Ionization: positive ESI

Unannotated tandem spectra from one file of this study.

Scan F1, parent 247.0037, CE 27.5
# over 25%
104.993
# 5 to 25%
164.920

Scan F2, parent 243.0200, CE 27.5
# over 25%
219.020 177.009 119.019
# 5 to 25%
137.029 243.019 217.041 220.021 225.008
# up to 5%
178.010 201.008

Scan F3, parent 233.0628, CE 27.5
# over 25%
86.097
# 5 to 25%
70.066 233.065 69.071 205.108 84.081 72.082 56.966 84.045 215.016

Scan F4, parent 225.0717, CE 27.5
# over 25%
177.009 219.020 119.019 137.030
# 5 to 25%
220.021 178.010 217.041 142.035
# up to 5%
160.045 153.009

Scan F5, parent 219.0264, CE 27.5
# over 25%
94.065 203.143 86.909 196.180 200.014 125.901

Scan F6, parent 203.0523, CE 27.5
# over 25%
203.053
# 5 to 25%
70.036
# up to 5%
70.066 98.042 114.136

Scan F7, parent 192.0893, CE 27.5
# over 25%
163.061 162.055 175.062
# 5 to 25%
176.071 192.087 174.074 147.063 150.969 146.060 135.063

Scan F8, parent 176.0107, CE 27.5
# over 25%
132.021
# 5 to 25%
176.011
# up to 5%
133.024

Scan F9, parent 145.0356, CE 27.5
# over 25%
121.017 139.027
# 5 to 25%
119.019 99.044 137.029 71.050 103.006
# up to 5%
120.020 142.035 122.019

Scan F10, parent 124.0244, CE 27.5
# over 25%
119.019
# 5 to 25%
101.009
# up to 5%
120.020 101.025

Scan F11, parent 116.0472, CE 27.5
# over 25%
70.066
# up to 5%
59.061 71.069

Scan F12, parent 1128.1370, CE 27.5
# over 25%
277.034 303.013 941.088 221.008 259.024 193.013
# 5 to 25%
81.034 231.028 477.030 275.018

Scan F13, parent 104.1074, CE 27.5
# over 25%
104.107 60.082
# 5 to 25%
58.066
# up to 5%
59.074

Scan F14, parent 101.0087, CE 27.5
# over 25%
59.061 56.050 101.009 60.045
# 5 to 25%
83.015 84.045 83.061 55.055 57.045 82.014

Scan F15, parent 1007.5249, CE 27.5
# over 25%
715.320 321.049 455.107 189.007 293.054 149.012 177.007 98.976 116.986
# 5 to 25%
279.038

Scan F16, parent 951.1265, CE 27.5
# over 25%
687.043 672.019 819.085 407.006 392.990 374.980
# 5 to 25%
388.997 629.000 951.125 317.065

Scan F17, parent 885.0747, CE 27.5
# over 25%
885.075 200.974 543.088 365.104 158.963 62.982
# 5 to 25%
200.956 260.982 543.014 853.052

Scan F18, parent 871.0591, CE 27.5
# over 25%
839.079
# 5 to 25%
777.488 204.074 232.142 271.297 129.987

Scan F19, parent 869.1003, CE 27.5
# over 25%
869.101 837.075
# up to 5%
805.045 809.077 277.035 365.106 487.051 819.071 838.082 184.980

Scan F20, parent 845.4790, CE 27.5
# over 25%
845.481
# 5 to 25%
184.073
# up to 5%
551.262 86.097 67.055 125.000 441.778 569.269 81.071 551.171

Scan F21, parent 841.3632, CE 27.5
# over 25%
249.112
# 5 to 25%
159.080 187.075 131.086
# up to 5%
129.070 204.078 189.091 153.018 157.065 231.101

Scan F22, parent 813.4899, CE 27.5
# over 25%
813.491
# up to 5%
793.940 617.610 224.968 470.172 709.267 291.197

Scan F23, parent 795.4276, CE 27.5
# over 25%
795.426 184.073 86.097
# 5 to 25%
691.402 125.000 185.077 60.082
# up to 5%
777.524 98.984 67.055

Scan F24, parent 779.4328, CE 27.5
# over 25%
779.433
# up to 5%
184.073 86.097 456.467 691.377 84.065 766.665 199.011

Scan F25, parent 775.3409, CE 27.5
# over 25%
321.049 715.320 455.107 149.012 189.007 98.976 116.986 177.007 293.054 170.996

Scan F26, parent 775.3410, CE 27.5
# over 25%
321.049 455.107 189.007 149.012 177.007 98.976 116.986 293.054 715.320 56.966

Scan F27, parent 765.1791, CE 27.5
# over 25%
365.105 203.052
# 5 to 25%
185.042 423.063
# up to 5%
80.949

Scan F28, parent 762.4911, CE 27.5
# over 25%
184.073 86.097
# 5 to 25%
125.000 60.082 712.455
# up to 5%
71.074 98.985 104.107

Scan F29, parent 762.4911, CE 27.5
# over 25%
184.073 86.097
# 5 to 25%
125.000 60.082 712.453
# up to 5%
98.985 71.074 104.107

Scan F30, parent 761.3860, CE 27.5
# over 25%
761.386
# up to 5%
535.266 67.055 184.073 89.060 81.071 265.083 61.029 93.070 95.086

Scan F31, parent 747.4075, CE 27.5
# over 25%
747.408
# up to 5%
401.383 400.169 739.562 94.052 65.003

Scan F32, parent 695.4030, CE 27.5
# over 25%
385.189 367.179 247.085 229.075 695.404
# 5 to 25%
408.206 349.168 217.075 331.158 56.966

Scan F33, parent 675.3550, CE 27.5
# over 25%
365.141 347.130 245.047 267.068
# 5 to 25%
285.078 275.057 273.042 90.948 72.938 399.146

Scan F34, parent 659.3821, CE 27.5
# over 25%
367.179 349.168 269.106 229.075 285.101 247.085 56.965
# 5 to 25%
217.075 267.090 287.116

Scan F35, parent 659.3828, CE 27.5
# over 25%
269.106 367.179 287.116 285.101 56.966 659.383 349.168 231.090 267.090
# 5 to 25%
255.090

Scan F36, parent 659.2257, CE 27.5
# over 25%
659.229
# 5 to 25%
81.071 133.086 635.127 212.026 347.216 177.064 67.055 374.056 190.966

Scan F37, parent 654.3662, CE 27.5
# over 25%
367.179 349.168 269.106 56.966 285.100
# 5 to 25%
255.090 267.090 287.116 273.101 217.075

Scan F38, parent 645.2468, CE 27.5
# over 25%
645.247
# up to 5%
328.659 76.909 99.911

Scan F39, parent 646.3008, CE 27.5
# over 25%
606.283 459.217 547.270
# 5 to 25%
519.235 460.224 433.239 461.235 445.196
# up to 5%
444.192 431.187

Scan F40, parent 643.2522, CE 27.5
# over 25%
643.253

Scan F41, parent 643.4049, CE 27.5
# over 25%
351.201 231.108 333.191 367.196
# 5 to 25%
241.092 213.097 201.097 269.123 374.217 219.108

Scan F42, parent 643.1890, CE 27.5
# over 25%
234.990 349.058 303.052
# 5 to 25%
253.000 216.979 158.974 367.069 233.993 176.984 331.048

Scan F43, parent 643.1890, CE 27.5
# over 25%
234.990 349.058 303.052
# 5 to 25%
253.000 216.979 158.974 367.069 233.993 176.984 331.048

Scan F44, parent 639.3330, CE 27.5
# over 25%
365.140 347.129 349.168
# 5 to 25%
388.156 345.114 297.077
# up to 5%
72.938 331.157 366.144 90.948

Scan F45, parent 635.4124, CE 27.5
# over 25%
635.412
# up to 5%
300.136 202.160 67.055 81.071 234.216 93.070 273.304 113.025

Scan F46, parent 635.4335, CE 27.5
# over 25%
635.433
# up to 5%
300.137 202.159 95.086 203.163 301.139 81.070

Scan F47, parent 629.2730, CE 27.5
# over 25%
629.273
# up to 5%
136.040 89.060 67.055 81.071 93.070 385.469 434.045

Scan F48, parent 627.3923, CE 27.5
# over 25%
333.173 351.184 315.163
# 5 to 25%
356.189 146.996 56.964 374.200 128.986 56.968
# up to 5%
263.096

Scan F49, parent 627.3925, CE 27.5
# over 25%
333.173 315.163 351.184
# 5 to 25%
56.966 356.189 146.996 374.200
# up to 5%
128.986 165.007 263.095

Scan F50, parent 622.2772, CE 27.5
# over 25%
622.277
# 5 to 25%
475.214 563.263 461.195 535.228 562.255 476.222 477.229 447.182 462.207

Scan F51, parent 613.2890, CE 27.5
# over 25%
317.178 553.268 149.012 177.007 293.054 98.976 116.986 335.189 56.966 134.996

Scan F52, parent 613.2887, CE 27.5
# over 25%
317.179 293.054 553.268 149.012 116.986 98.976 177.007 335.189 56.966 131.002

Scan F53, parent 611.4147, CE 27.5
# over 25%
317.196 335.206 299.185 315.181
# 5 to 25%
340.212 95.019 77.009 575.395 93.070 131.019

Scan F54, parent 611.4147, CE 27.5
# over 25%
317.196 335.206 299.185 315.181
# 5 to 25%
340.212 95.019 77.009 575.395 93.070 131.019

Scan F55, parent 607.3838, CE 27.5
# over 25%
333.191 607.383
# 5 to 25%
356.207 315.179 351.201 291.180 309.190
# up to 5%
77.009 255.144 95.019

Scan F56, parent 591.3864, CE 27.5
# over 25%
591.386
# up to 5%
67.055 79.055 370.732 81.070 538.776 165.019

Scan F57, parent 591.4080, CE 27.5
# over 25%
591.408
# up to 5%
81.070 93.071

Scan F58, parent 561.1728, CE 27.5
# over 25%
561.170 390.098 417.122
# 5 to 25%
387.111 372.088 405.121 435.132 531.154 56.966 327.053

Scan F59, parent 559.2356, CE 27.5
# over 25%
397.183 559.236
# up to 5%
153.018

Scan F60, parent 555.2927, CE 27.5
# over 25%
555.292
# up to 5%
177.054 393.231 305.186 81.070 56.966 129.139 145.028 112.112 133.102
